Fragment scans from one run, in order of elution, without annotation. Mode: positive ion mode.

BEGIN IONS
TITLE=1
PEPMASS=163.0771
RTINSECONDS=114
98.9740 15
105.0342 100
106.9221 11
115.0528 11
117.9837 19
139.9784 9
END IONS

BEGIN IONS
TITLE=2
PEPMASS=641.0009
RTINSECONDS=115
140.0730 28
149.0593 91
228.0626 23
231.0317 35
254.9223 23
267.9434 25
272.0796 31
282.0487 35
283.0851 22
290.9637 32
327.1096 25
336.9421 26
358.9449 25
365.0340 22
365.1405 70
365.4450 27
496.1305 38
512.9462 24
518.0154 29
541.9449 28
543.3114 24
562.0073 25
581.9231 24
592.7509 24
602.0289 100
622.0425 35
638.4891 22
640.9998 75
END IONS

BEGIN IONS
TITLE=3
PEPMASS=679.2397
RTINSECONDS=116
337.0636 3
337.1030 42
338.1055 8
365.1353 100
366.1404 24
367.1434 3
END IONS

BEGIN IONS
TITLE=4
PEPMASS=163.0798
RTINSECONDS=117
105.0334 100
107.9475 12
116.9646 9
126.9610 10
130.0742 11
133.0476 10
139.9841 10
END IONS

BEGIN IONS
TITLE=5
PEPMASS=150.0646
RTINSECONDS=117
95.0462 7
105.0019 4
105.0326 100
105.0747 4
105.9523 2
106.0368 8
126.9705 3
128.0169 4
132.0044 7
132.8842 3
140.9836 4
150.0612 49
END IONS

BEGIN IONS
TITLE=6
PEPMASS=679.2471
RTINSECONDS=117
337.1043 47
338.1079 9
365.1347 100
366.1405 21
367.1372 2
END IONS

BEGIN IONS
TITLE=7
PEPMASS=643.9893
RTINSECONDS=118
82.9442 12
149.0120 10
149.0340 18
149.0580 100
150.0608 14
167.9986 11
187.0232 11
215.0201 13
228.2563 10
254.9180 13
258.0370 14
263.9200 14
283.9946 22
315.1027 17
315.1233 26
329.9678 14
373.9734 13
387.0607 11
438.9433 12
540.5043 12
543.0153 11
578.9040 16
594.2388 13
602.0204 39
640.9979 46
641.2444 14
641.5154 30
642.0243 19
END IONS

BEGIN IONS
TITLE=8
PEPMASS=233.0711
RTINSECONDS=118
105.0336 100
116.9636 21
178.9985 25
197.0159 37
209.0632 56
210.9546 30
215.0273 61
217.0960 29
221.0362 38
229.0233 26
END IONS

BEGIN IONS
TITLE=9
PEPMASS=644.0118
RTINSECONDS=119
149.0606 62
150.0577 6
182.9677 5
200.0080 6
259.0063 4
265.1410 5
281.0981 8
282.0899 9
315.1234 6
319.9883 5
328.9889 6
332.1505 10
333.2007 5
334.9578 5
337.0961 9
411.6846 9
433.0035 6
482.9897 5
491.0622 7
569.1578 7
599.2954 7
599.9900 6
602.0273 27
637.9926 6
640.2209 6
641.0103 31
641.4955 9
644.0087 100
END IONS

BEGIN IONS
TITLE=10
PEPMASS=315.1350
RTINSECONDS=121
105.0333 11
149.0592 100
150.0634 10
END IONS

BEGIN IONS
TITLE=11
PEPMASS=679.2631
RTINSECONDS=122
337.0187 3
337.1039 47
338.1056 11
365.1366 100
366.1367 22
622.0217 2
END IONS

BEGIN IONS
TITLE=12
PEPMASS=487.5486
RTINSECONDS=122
84.0439 8
154.9398 7
163.0714 15
173.0804 8
179.0559 6
197.0125 11
206.9744 7
215.0302 9
222.9731 6
239.0183 9
240.9121 7
267.0368 7
269.0453 8
286.0692 11
300.9920 9
324.2060 10
334.0955 7
337.1002 8
345.1736 6
373.0697 9
375.9967 8
391.0859 13
427.1001 7
430.0384 10
435.5334 8
439.2651 8
460.0694 13
487.5512 100
END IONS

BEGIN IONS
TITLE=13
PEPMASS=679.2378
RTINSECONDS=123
337.1030 67
338.1097 12
365.1361 100
366.1381 30
622.0233 2
END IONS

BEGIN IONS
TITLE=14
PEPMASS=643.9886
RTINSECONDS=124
105.0361 15
149.0589 100
151.0131 12
183.9512 14
184.9692 10
255.9294 9
274.9668 11
282.0754 18
315.1208 17
332.1689 12
333.1451 10
334.0963 14
338.1002 13
339.0122 16
361.9164 14
365.1367 14
435.4958 11
533.9365 10
539.9993 15
549.0699 14
551.0336 12
573.5530 10
588.1275 10
599.9606 13
602.0247 36
622.0141 10
641.0018 58
641.5088 23
END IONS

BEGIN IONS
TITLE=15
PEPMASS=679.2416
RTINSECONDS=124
337.1045 67
338.1099 13
365.1354 100
366.1421 18
367.1364 3
END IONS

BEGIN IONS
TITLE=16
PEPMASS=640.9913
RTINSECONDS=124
105.0346 11
149.0593 16
184.9737 12
186.9587 20
197.0093 18
247.9378 11
248.9981 15
249.0458 14
268.0696 12
270.1994 13
282.0846 17
293.0141 11
313.9388 11
321.0064 11
331.9301 12
351.9714 12
385.0849 11
407.9077 11
412.0220 14
436.5283 15
440.9836 11
449.0721 13
464.8928 13
491.1777 12
494.1219 11
531.0294 14
540.7299 11
602.0240 100
END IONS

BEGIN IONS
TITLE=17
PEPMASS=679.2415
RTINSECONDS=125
337.0508 2
337.1036 46
338.1092 10
365.1360 100
366.1398 19
367.1445 2
END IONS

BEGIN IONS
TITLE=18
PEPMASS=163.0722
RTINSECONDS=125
95.0497 16
105.0327 100
132.9787 10
139.9748 7
163.0750 78
END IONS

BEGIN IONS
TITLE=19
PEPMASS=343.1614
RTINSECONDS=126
104.9683 2
105.0331 17
135.0509 3
159.0173 3
163.0752 100
163.1151 2
164.0774 19
165.0802 3
201.0385 2
217.9888 3
235.0880 3
246.0096 3
252.8818 3
258.0583 2
276.9455 3
283.0342 3
292.9703 2
END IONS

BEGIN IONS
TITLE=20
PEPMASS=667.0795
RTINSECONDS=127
105.0373 3
160.9894 3
163.0565 4
237.0694 3
243.9373 8
254.9258 3
269.9333 3
320.0738 3
337.1053 12
338.1091 4
352.8862 3
353.0754 5
393.9601 4
420.9709 3
426.9909 3
432.9785 3
455.9850 3
475.9944 4
524.9951 4
540.0140 5
558.0121 7
566.9664 3
621.8951 3
621.9342 5
622.0263 100
622.9584 3
623.0297 22
624.0367 3
END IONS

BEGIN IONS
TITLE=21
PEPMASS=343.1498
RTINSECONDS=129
105.0325 17
106.0341 2
163.0739 100
164.0780 12
END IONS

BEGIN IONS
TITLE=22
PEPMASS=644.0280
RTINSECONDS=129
100.0345 18
149.0621 100
210.9607 21
229.9371 15
278.9426 18
282.0875 13
313.3003 18
315.1187 22
337.1025 24
365.1384 16
421.0660 16
451.1418 15
475.1459 15
489.5181 15
518.0011 15
531.4976 18
542.0002 14
542.9520 15
562.0168 20
574.9993 21
582.0187 18
582.9841 16
602.0173 75
603.7482 15
640.9884 39
641.0212 30
641.4703 19
642.0096 16
END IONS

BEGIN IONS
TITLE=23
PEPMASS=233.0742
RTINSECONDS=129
84.9609 3
105.0334 18
141.0890 2
146.9889 3
154.0850 4
167.0249 3
174.1062 6
177.0170 5
179.9712 4
185.9397 3
192.9574 3
209.0307 4
209.0675 4
215.0185 9
217.1616 5
218.0694 3
233.0768 100
END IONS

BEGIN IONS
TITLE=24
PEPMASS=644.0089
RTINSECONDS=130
149.0604 35
191.9657 5
197.0091 7
210.9118 5
215.0207 7
234.9490 4
282.0867 9
310.9923 4
315.1242 7
333.1268 5
334.0883 11
334.6512 7
337.1003 5
337.4139 6
365.1333 9
371.0782 6
373.9580 5
399.0770 5
426.9625 4
490.8250 6
541.4635 5
541.9950 10
543.4774 7
602.0206 10
603.0303 7
640.9976 6
642.0057 5
644.0123 100
END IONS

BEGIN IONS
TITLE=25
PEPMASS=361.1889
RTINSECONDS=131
105.0344 15
130.8898 2
149.0289 4
149.0620 5
163.0739 100
164.0785 18
258.0105 2
263.0712 2
266.8585 3
267.3270 2
282.8801 2
302.9620 2
327.2470 3
332.0238 2
END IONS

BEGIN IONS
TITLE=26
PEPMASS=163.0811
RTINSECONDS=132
84.9589 3
105.0341 100
106.0387 6
109.0126 7
109.0457 5
111.0281 5
113.9609 4
117.0545 5
123.0188 5
131.9736 3
132.9761 3
135.0795 5
139.9833 5
143.9986 4
144.1299 3
146.1067 4
147.0742 4
151.0276 5
160.9858 6
END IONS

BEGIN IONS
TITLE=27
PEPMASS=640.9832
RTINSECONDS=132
149.0588 69
197.0018 21
197.0429 21
198.9731 30
206.9603 21
208.0475 24
257.9361 18
264.0620 24
285.0644 21
290.0001 20
306.9077 26
309.9512 19
310.1086 21
331.1723 20
337.0280 21
341.2271 31
341.9608 22
364.9373 36
423.0337 19
505.0070 21
513.4573 35
519.8118 25
562.0507 20
602.0215 100
603.0234 41
618.9046 20
637.9818 21
640.9858 91
END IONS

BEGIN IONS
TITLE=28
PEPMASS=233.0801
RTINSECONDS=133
105.0362 10
131.0049 3
157.1189 3
160.9952 5
163.0679 5
173.0770 5
193.0887 6
197.0108 11
206.9814 4
209.0660 10
209.0887 5
209.9850 3
215.0126 9
216.0218 4
218.0596 6
219.0676 5
222.9396 4
226.9612 7
233.0771 100
END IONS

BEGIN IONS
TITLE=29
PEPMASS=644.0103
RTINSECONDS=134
149.0608 18
169.9485 4
176.0470 3
309.0418 5
315.1234 15
331.1865 3
334.0939 6
335.1177 5
337.1035 6
338.1014 4
365.1309 4
372.9907 3
387.0420 5
431.2252 4
455.9715 4
456.9807 5
465.9945 4
533.1895 4
545.5778 4
582.0150 8
593.2870 4
602.0182 14
640.3320 4
641.0121 22
641.1122 4
641.5138 6
641.9921 4
644.0132 100
END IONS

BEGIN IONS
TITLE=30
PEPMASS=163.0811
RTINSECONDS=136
103.0520 7
105.0347 100
106.0359 14
139.9860 5
161.0013 8
END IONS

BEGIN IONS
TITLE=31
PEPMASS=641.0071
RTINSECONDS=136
149.0563 43
173.0906 21
212.9076 36
224.8294 21
239.1238 19
245.0664 27
254.9227 20
267.9464 23
282.0858 17
289.0998 18
290.9460 18
303.0409 18
319.0428 23
323.1213 19
334.1025 42
337.1095 18
365.1155 30
408.0130 18
478.8077 23
478.9570 18
479.9890 18
544.1404 18
556.6087 23
563.0208 22
602.0147 98
608.1633 18
638.3142 22
641.0049 100
END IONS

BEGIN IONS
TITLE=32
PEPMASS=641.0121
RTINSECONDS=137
149.0627 16
149.9235 17
163.0258 23
180.0097 26
233.0581 30
245.0753 16
252.9272 17
256.9301 21
267.0474 18
282.0783 19
299.0367 20
301.0330 17
320.0089 25
325.1955 26
337.0950 51
343.9392 18
371.9784 21
391.1078 17
447.3129 22
537.9800 20
545.8948 20
559.1187 19
559.4249 26
571.0278 19
601.9700 17
602.0332 43
637.9711 20
641.0031 100
END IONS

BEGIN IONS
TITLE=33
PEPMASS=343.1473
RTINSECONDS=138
97.0270 2
105.0330 28
106.0377 3
163.0498 2
163.0749 100
164.0771 16
284.9330 2
END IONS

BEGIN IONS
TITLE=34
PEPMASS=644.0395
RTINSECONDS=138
105.0317 14
149.0577 100
215.9589 12
242.9435 13
246.9252 14
251.9659 14
270.1827 21
281.0829 12
305.0525 16
312.9698 11
332.1461 15
334.0961 31
337.1025 21
344.2071 15
353.4332 12
363.0693 17
365.1447 20
381.1782 13
391.0906 14
391.9796 14
447.1111 11
462.8843 13
479.9857 18
575.1201 14
582.0195 17
602.0270 45
641.0074 68
641.5129 41
END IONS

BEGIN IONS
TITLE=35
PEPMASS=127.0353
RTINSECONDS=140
84.0464 11
84.9293 11
84.9605 41
86.9551 9
101.9825 8
102.9699 5
108.0383 11
109.1003 9
120.9740 8
127.0368 100
END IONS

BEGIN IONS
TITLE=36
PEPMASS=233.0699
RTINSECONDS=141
105.0320 100
106.9989 31
128.0795 25
139.0831 16
160.9857 20
163.0468 14
167.1059 16
168.9485 19
185.9280 23
197.0143 19
198.8041 27
209.0679 42
215.0221 87
215.0574 20
218.0694 28
END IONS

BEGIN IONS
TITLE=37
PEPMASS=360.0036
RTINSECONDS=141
77.0394 3
105.0331 13
105.0629 3
106.0401 2
146.9658 2
149.0552 4
163.0740 100
164.0812 13
167.0301 3
176.0285 5
244.0816 3
256.0059 2
285.0891 3
297.7044 3
315.9858 2
340.0378 3
341.2664 2
347.9861 3
END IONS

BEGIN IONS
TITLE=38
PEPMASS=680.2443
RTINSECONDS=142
337.1046 52
338.1087 9
365.0928 5
365.1363 100
366.1362 25
367.1361 2
END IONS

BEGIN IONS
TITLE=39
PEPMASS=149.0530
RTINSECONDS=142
77.0373 2
93.0647 3
95.0512 4
104.0463 2
104.9996 3
105.0339 100
106.0387 3
121.9694 2
122.0081 3
124.9521 4
125.0349 3
130.0735 3
131.0920 3
END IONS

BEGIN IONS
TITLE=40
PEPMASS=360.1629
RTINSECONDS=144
88.0757 2
95.0492 3
105.0322 16
106.0395 3
121.0284 3
121.1157 4
132.1047 2
163.0341 2
163.0749 100
164.0764 15
165.0809 2
180.0635 2
206.1040 3
296.9619 2
301.0598 2
332.9849 2
349.0029 2
END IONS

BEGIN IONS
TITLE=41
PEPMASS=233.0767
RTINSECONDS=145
84.9605 5
105.0096 5
105.0343 17
157.0504 9
159.0494 7
159.9957 7
160.9789 6
163.0702 6
175.9742 6
188.9950 4
193.1166 8
203.0537 7
209.0721 12
210.9676 6
214.9687 6
215.0238 14
230.0035 9
233.0780 100
END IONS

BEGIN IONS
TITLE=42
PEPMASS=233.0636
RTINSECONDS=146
77.0381 58
84.9599 36
88.9531 44
105.0339 100
163.0143 56
179.0008 65
197.0104 82
202.0139 58
208.8879 35
209.0581 36
215.0173 73
217.1098 29
218.0754 45
226.9601 55
END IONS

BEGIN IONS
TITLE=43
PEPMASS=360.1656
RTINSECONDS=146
85.1029 2
88.9524 3
89.0598 2
105.0332 14
149.0165 4
163.0760 100
164.0794 12
165.0760 2
212.9190 3
223.0167 4
224.9311 2
250.9216 3
282.0787 3
290.9301 3
293.0991 2
324.9773 2
337.9946 3
355.9509 3
358.2175 6
END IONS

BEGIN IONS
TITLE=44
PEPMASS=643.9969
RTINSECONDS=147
149.0589 65
150.0656 9
282.0817 14
284.9555 13
285.0991 15
295.0492 11
315.1051 21
315.1978 9
325.9019 10
326.9821 10
334.0999 36
337.0845 12
337.1139 13
365.1385 17
384.8760 11
416.9632 10
462.0067 9
480.0117 10
494.9445 10
502.4343 14
562.0056 12
564.5314 10
582.9750 13
602.0257 23
603.0166 18
622.0245 14
641.0017 100
641.4838 19
END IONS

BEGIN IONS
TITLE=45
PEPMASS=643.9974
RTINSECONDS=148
149.0601 100
171.9569 12
232.9328 9
268.9288 9
268.9795 9
271.0495 10
282.0720 14
295.0519 9
315.1267 10
334.0768 13
337.1075 23
365.1368 26
368.9109 10
393.9743 10
414.0932 12
457.9896 9
473.0072 12
499.9967 10
518.0063 14
561.9988 14
563.1577 9
601.9805 16
602.0208 32
622.0355 9
626.9789 11
630.9666 10
631.7972 14
641.0072 47
END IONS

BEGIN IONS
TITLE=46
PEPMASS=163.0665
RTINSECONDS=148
77.0388 7
104.9931 7
105.0333 100
106.0383 13
117.0521 6
125.0061 5
137.0459 12
146.0756 7
151.0623 13
END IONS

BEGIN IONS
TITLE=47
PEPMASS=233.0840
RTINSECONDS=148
105.0331 68
107.0101 24
127.1087 16
189.9953 21
190.9570 14
190.9822 28
196.9196 25
197.0111 69
209.0624 66
212.0232 36
215.0180 100
218.0084 24
218.0713 25
227.1035 18
END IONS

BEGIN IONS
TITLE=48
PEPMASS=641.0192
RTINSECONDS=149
149.0548 31
215.0186 29
221.9938 42
248.9061 53
251.0089 39
286.9327 35
307.8954 33
325.1960 33
327.0790 34
337.0999 35
344.9825 27
372.9589 31
378.9230 34
390.8354 27
394.8787 31
437.0037 35
442.8221 28
456.9624 27
494.0792 38
518.1943 32
539.4689 46
563.0214 36
581.9572 33
582.0356 53
600.8059 27
601.2434 32
602.0192 100
603.5354 36
END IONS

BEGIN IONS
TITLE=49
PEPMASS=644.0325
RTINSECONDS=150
127.9388 16
149.0601 71
199.0135 12
234.9980 12
247.9430 23
253.0601 21
289.0598 15
295.8784 11
311.0004 12
311.0513 13
315.1183 42
320.9863 14
337.1339 12
365.1380 14
366.1445 12
418.4830 11
442.9439 11
446.1994 12
467.8521 13
484.8761 11
535.0850 12
602.0205 43
603.0258 16
637.9774 15
639.9692 12
640.8980 15
641.0043 100
641.5015 16
END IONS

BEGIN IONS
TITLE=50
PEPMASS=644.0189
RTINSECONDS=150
149.0596 100
157.0146 13
215.0167 22
221.1125 12
282.0751 23
290.9630 12
293.9678 15
331.2117 14
332.1426 16
334.0977 50
335.0955 26
335.1587 15
337.1073 21
338.1262 19
365.1378 17
393.9457 14
444.0779 14
498.0805 14
499.9942 22
516.5717 14
582.0116 14
582.3868 16
602.0181 59
603.0295 12
609.1943 13
622.0275 21
640.9998 79
641.4973 38
END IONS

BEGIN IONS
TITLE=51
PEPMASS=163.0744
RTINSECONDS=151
95.0436 4
99.9762 4
105.0341 26
106.0354 3
116.9589 3
120.0792 4
122.0678 4
134.0933 4
139.9812 18
140.0311 5
148.0892 4
163.0749 100
END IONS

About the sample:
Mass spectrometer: impact
Method: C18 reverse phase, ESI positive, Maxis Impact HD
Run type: blank
Dataset: Malawi Legume Study
